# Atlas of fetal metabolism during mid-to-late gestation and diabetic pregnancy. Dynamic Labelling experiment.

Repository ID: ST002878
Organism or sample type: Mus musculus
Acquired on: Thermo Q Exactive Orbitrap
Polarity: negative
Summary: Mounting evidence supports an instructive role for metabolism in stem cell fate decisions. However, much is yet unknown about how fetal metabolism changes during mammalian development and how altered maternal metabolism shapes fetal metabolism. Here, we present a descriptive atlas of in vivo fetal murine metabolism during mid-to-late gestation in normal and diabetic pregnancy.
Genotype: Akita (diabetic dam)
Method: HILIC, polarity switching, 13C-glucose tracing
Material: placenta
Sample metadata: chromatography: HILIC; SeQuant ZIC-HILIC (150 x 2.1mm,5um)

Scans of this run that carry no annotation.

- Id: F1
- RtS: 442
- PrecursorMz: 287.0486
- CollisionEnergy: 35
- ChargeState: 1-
#m/z | height
132.0287 | 1000
88.0388 | 162
115.0020 | 62
114.0178 | 17
104.0338 | 10

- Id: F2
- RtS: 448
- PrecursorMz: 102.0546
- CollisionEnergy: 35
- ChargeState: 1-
#m/z | height
72.0076 | 1000
74.0232 | 954

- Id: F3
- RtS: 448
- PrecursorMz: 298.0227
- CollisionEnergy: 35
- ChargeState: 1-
#m/z | height
78.9576 | 1000
96.9682 | 97
126.0019 | 32
154.0104 | 31
122.9839 | 22
259.9731 | 18
132.0293 | 13

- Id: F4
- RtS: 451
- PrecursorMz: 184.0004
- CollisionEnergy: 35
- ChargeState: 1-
#m/z | height
80.9618 | 1000
78.9574 | 828
184.0004 | 775
157.0504 | 206
97.9647 | 189
129.0315 | 164
68.0489 | 163
87.9892 | 146
97.1213 | 142
149.0474 | 142
119.9917 | 142
112.0386 | 139
116.0751 | 127
60.8940 | 115

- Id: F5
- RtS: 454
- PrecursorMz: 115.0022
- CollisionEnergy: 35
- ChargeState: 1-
#m/z | height
60.9917 | 1000
73.0280 | 710
72.9683 | 299
71.0124 | 189
95.9842 | 136
99.9243 | 114
99.0073 | 107
74.0231 | 96
90.0082 | 93
72.0076 | 88
87.0073 | 75
94.9915 | 50
72.0155 | 48
59.0126 | 46

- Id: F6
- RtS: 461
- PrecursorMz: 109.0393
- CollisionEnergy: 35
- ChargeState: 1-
#m/z | height
83.0123 | 1000
78.9575 | 849
68.0490 | 142
71.0123 | 139
70.0282 | 77
84.0438 | 72
68.0745 | 46
55.0174 | 46
91.0720 | 44
83.9285 | 43

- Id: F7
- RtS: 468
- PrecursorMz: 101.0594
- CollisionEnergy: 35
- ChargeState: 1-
#m/z | height
57.0331 | 1000
74.0232 | 321
59.0123 | 295
72.0077 | 205
98.9277 | 122
84.9363 | 106
76.0324 | 105

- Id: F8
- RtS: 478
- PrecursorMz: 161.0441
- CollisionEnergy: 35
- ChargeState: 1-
#m/z | height
56.9944 | 1000
96.9647 | 947
122.9661 | 925
140.9767 | 731
121.0504 | 424
82.0394 | 246
136.0497 | 189
78.9578 | 187
71.0123 | 185
56.9967 | 157
72.9914 | 154
62.0608 | 127
50.0453 | 125

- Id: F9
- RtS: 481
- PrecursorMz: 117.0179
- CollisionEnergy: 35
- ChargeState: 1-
#m/z | height
73.0280 | 1000
117.0178 | 276
60.9916 | 97
99.0070 | 93
72.9683 | 26
99.9242 | 22
74.0313 | 22
90.0080 | 18
74.0233 | 17
71.0125 | 16
95.9840 | 16
94.9915 | 15
99.0003 | 14
71.0488 | 13

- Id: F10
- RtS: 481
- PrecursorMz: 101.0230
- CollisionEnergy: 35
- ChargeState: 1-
#m/z | height
101.0229 | 1000
56.9944 | 412
60.9916 | 312
71.0123 | 221
73.0280 | 193
57.0331 | 117

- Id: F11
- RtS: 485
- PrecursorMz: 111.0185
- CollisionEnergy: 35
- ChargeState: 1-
#m/z | height
111.0184 | 1000
83.0123 | 205
78.9574 | 144
67.0174 | 49
83.0487 | 31

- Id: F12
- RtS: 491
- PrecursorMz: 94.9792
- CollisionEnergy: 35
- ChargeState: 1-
#m/z | height
76.9685 | 1000
94.9791 | 459

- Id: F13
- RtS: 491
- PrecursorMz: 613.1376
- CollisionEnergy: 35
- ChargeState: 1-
#m/z | height
78.9575 | 1000
96.9681 | 557
322.0432 | 551
138.9786 | 77
211.0000 | 70
279.0377 | 46
150.9786 | 40
181.0603 | 31
192.9893 | 19
110.0343 | 18

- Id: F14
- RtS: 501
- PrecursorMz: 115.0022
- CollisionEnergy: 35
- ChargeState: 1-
#m/z | height
71.0123 | 1000
115.0021 | 120
71.0487 | 27
72.0157 | 21
97.0281 | 10

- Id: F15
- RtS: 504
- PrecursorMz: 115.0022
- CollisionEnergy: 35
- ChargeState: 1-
#m/z | height
73.0280 | 1000
73.0193 | 964
72.0157 | 819
60.9917 | 345
71.0123 | 202
72.9685 | 114
94.9915 | 85
91.0285 | 75
74.0226 | 70
89.9963 | 61
65.0130 | 59
94.0107 | 57
55.0707 | 50

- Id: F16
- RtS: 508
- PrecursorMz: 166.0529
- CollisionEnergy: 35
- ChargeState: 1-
#m/z | height
166.0529 | 1000
79.9558 | 392
80.9637 | 33
68.9941 | 20
78.9576 | 6

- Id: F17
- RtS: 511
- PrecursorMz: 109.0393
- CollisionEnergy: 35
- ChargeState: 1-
#m/z | height
78.9575 | 1000
67.0173 | 704
83.0125 | 670
86.1278 | 656
75.7083 | 631
106.7224 | 595
72.5886 | 589
53.3227 | 500

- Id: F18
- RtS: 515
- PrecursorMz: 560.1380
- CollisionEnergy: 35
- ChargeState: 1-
#m/z | height
113.0341 | 1000
196.0714 | 846
214.0820 | 653
225.0064 | 518
345.0489 | 296
179.0449 | 262
96.0077 | 166
348.1298 | 124
96.9585 | 122
205.0706 | 115
285.0293 | 110
197.0551 | 107
445.1117 | 67
101.0226 | 64

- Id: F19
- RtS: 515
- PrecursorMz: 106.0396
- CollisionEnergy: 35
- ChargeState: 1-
#m/z | height
106.0396 | 1000
65.0130 | 193
64.0178 | 91
79.0285 | 11
92.9063 | 8

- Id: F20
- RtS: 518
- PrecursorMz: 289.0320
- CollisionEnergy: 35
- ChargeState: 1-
#m/z | height
96.9681 | 1000
78.9576 | 214
133.0128 | 89
138.9783 | 40
199.0003 | 33
115.0022 | 24
101.0227 | 15

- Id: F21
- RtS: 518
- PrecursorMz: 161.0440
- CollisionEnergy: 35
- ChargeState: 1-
#m/z | height
96.9646 | 1000
121.0506 | 703
140.9770 | 547
56.9943 | 525
82.0396 | 376
101.0228 | 376
122.9658 | 334
122.9053 | 262
78.9576 | 212
121.0397 | 160
79.9845 | 143

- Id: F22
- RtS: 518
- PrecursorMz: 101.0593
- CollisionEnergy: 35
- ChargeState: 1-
#m/z | height
56.4799 | 1000
61.8183 | 999

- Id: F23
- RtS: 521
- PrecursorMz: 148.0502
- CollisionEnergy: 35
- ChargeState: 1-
#m/z | height
106.0397 | 1000
121.0281 | 969
128.5346 | 517
145.1937 | 495
78.0514 | 477
74.3280 | 448
90.5074 | 440
57.8842 | 422
50.3401 | 369
52.2480 | 368

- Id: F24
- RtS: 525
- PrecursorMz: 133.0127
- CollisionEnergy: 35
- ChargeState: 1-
#m/z | height
115.0021 | 1000
71.0124 | 435
133.0127 | 417
72.9916 | 92
89.0228 | 68
116.0053 | 34
87.0074 | 16
72.0156 | 11

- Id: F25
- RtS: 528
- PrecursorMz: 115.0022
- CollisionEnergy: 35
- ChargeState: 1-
#m/z | height
71.0123 | 1000
115.0021 | 123
71.0488 | 96
99.9243 | 60
87.0072 | 24
94.0395 | 18

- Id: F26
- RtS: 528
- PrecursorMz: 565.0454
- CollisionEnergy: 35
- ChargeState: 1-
#m/z | height
78.9575 | 1000
96.9681 | 608
323.0273 | 526
241.0110 | 267
272.9562 | 199
158.9238 | 183
211.0000 | 148
111.0185 | 109
280.0216 | 97
384.9837 | 92
320.9770 | 70
138.9787 | 62
150.9785 | 60
176.9350 | 41

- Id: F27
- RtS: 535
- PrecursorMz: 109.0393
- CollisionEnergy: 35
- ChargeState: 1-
#m/z | height
83.0124 | 1000
73.0886 | 216
67.0177 | 211
60.9735 | 207
68.0126 | 205

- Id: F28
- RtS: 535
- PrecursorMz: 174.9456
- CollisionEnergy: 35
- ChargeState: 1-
#m/z | height
78.9576 | 1000
158.9237 | 193
87.0072 | 162
117.0179 | 64
134.0348 | 60
161.9676 | 60
135.0658 | 52
88.8650 | 52
71.0124 | 48
123.8778 | 43

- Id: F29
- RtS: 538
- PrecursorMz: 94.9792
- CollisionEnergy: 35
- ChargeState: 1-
#m/z | height
76.9686 | 1000
94.9791 | 461

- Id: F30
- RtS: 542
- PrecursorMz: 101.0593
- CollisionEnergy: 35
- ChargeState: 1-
#m/z | height
91.1759 | 1000
59.0124 | 771
93.5382 | 609
64.3641 | 584
70.8854 | 569
62.8617 | 555
53.4266 | 481
